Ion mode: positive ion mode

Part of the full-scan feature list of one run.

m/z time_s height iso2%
810.123 263 4.7e1 -
779.186 263 3.3e1 -
773.226 263 1.7e1 -
762.374 263 1.1e1 -
755.195 263 4.5e1 -
821.233 264 1.0e1 -
628.716 265 4.0e1 -
1305.285 265 3.5e1 -
1464.306 265 2.6e1 -
1930.468 265 1.2e1 -
801.190 265 3.9e1 -
1271.342 265 3.7e1 -
623.147 265 2.4e1 -
1247.337 265 1.0e1 -
657.170 266 2.6e1 -
1466.311 266 1.6e1 -
648.191 266 1.9e1 -
724.126 266 1.1e1 -
804.435 268 2.9e1 -
577.157 268 2.9e1 -
209.087 268 1.9e1 -
496.220 269 4.5e1 -
130.967 269 2.8e1 -
110.018 269 1.2e1 -
518.229 269 1.2e1 -
716.365 269 8.1e0 -
537.225 270 2.4e1 -
112.019 270 1.4e1 -
130.970 271 4.3e1 -
128.954 271 3.7e1 -
113.965 272 4.6e1 -
147.049 272 1.9e1 -
415.111 273 5.0e1 -
186.960 273 2.6e1 -
835.428 273 6.1e0 -
439.119 274 1.1e1 -
786.330 274 7.1e0 -
577.167 275 3.9e1 -
115.964 275 1.0e1 -
141.962 275 3.4e1 -
462.273 275 2.3e1 -
302.213 276 3.6e1 -
789.205 276 2.7e1 -
356.235 277 4.6e1 -
481.242 277 3.4e1 -
107.070 277 1.4e1 -
235.178 277 1.0e1 -
223.139 278 4.2e1 -
379.112 278 1.4e1 -
578.173 279 3.0e1 -
404.159 279 1.1e1 -
137.063 279 5.1e1 -
112.017 279 1.6e1 -
597.167 280 2.3e1 -
433.129 280 2.2e1 -
289.994 280 3.2e1 -
332.028 281 2.8e1 -
182.985 281 1.0e1 -
313.149 281 3.6e1 -
169.986 281 1.3e1 -
209.085 282 1.0e1 -
621.128 282 1.1e1 -
130.013 283 8.1e0 -
111.018 284 2.8e1 -
736.402 284 2.1e1 -
656.213 284 3.1e1 -
186.967 284 2.1e1 -
832.237 284 2.0e1 -
607.186 284 1.5e1 -
110.021 284 1.4e1 -
437.994 284 1.4e1 -
113.968 285 4.8e1 -
596.189 285 3.8e1 -
331.088 285 2.1e1 -
344.269 286 4.1e1 -
111.020 287 3.2e1 -
158.005 287 2.0e1 -
114.974 287 9.1e0 -
128.954 288 4.1e1 -
186.962 288 2.8e1 -
393.220 288 1.4e1 -
473.184 289 1.3e1 -
100.513 289 6.1e0 -
758.029 289 3.8e1 -
111.990 289 8.2e0 -
165.055 290 3.2e1 -
678.097 290 2.4e1 -
800.224 291 3.7e1 -
854.144 291 3.5e1 -
833.221 291 2.6e1 -
806.264 291 2.1e1 -
839.178 291 1.1e1 -
794.161 291 4.3e1 -
815.209 291 2.9e1 -
1626.373 291 1.7e1 -
186.958 291 1.5e1 -
1565.364 292 3.8e1 -
1624.346 292 3.0e1 -
783.166 292 3.0e1 -
211.135 292 2.8e1 -
889.445 292 1.0e1 -
773.547 292 5.0e1 -
1594.344 292 4.4e1 -
1596.362 292 4.2e1 -
648.087 292 3.9e1 -
1263.348 292 3.8e1 -
1566.325 292 2.2e1 -
785.206 293 3.1e1 -
875.229 293 1.8e1 -
1599.368 293 1.5e1 -
797.678 293 4.3e1 -
413.066 293 3.4e1 -
729.368 293 1.4e1 -
824.639 293 1.2e1 -
915.133 293 1.0e1 -
791.203 293 9.1e0 -
730.015 293 9.1e0 -
624.282 294 3.1e1 -
810.186 294 1.9e1 -
348.085 294 2.0e1 -
386.127 294 1.4e1 -
625.184 295 3.7e1 -
463.136 295 4.8e1 -
111.988 295 1.6e1 -
569.209 296 1.3e1 -
581.167 297 2.7e1 -
158.009 297 1.4e1 -
102.023 297 8.1e0 -
568.188 298 2.3e1 -
273.171 298 1.6e1 -
110.021 298 1.5e1 -
358.277 298 8.1e0 -
100.509 298 8.1e0 -
700.189 299 5.1e1 -
548.234 299 8.1e0 -
510.240 301 4.1e1 -
711.311 301 1.9e1 -
660.832 301 1.0e1 -
578.165 301 3.6e1 -
757.215 301 8.1e0 -
141.963 302 4.2e1 -
742.225 302 2.4e1 -
624.276 303 3.2e1 -
331.092 303 2.9e1 -
111.021 304 4.4e1 -
128.955 304 3.9e1 -
131.087 304 1.3e1 -
689.210 304 1.7e1 -
775.238 304 1.4e1 -
510.146 305 2.6e1 -
186.960 305 3.4e1 -
158.003 305 1.4e1 -
570.203 306 8.1e0 -
177.060 306 2.5e1 -
552.261 307 3.3e1 -
318.030 307 2.0e1 -
110.018 307 1.0e1 -
393.205 308 2.9e1 -
191.147 308 2.8e1 -
130.970 308 4.5e1 -
799.169 309 4.5e1 -
748.290 309 9.1e0 -
147.050 309 7.6e0 -
588.325 310 4.1e1 -
158.007 311 2.3e1 -
115.970 311 1.2e1 -
297.224 311 1.2e1 -
182.984 311 9.0e0 -
357.137 313 2.9e1 -
786.221 313 2.9e1 -
110.020 313 1.8e1 -
105.038 314 4.0e1 -
123.043 314 3.4e1 -
401.163 314 2.9e1 -
769.167 314 1.8e1 -
263.977 314 3.0e1 -
565.165 315 1.0e1 -
891.194 315 4.0e1 -
1009.797 315 7.1e0 -
141.960 316 3.0e1 -
149.031 316 2.6e1 -
589.107 317 2.7e1 -
590.073 317 2.2e1 -
757.206 317 4.9e1 -
771.237 317 4.4e1 -
1532.333 318 3.2e1 -
495.878 318 1.9e1 -
110.019 318 1.2e1 -
1038.682 318 1.2e1 -
1008.229 318 2.4e1 -
330.080 318 2.1e1 -
593.064 318 1.9e1 -
592.070 319 5.2e1 -
999.234 319 2.4e1 -
590.089 319 2.1e1 -
497.156 319 2.3e1 -
741.196 319 1.5e1 -
821.197 320 1.2e1 -
115.966 320 1.1e1 -
948.485 320 1.4e1 -
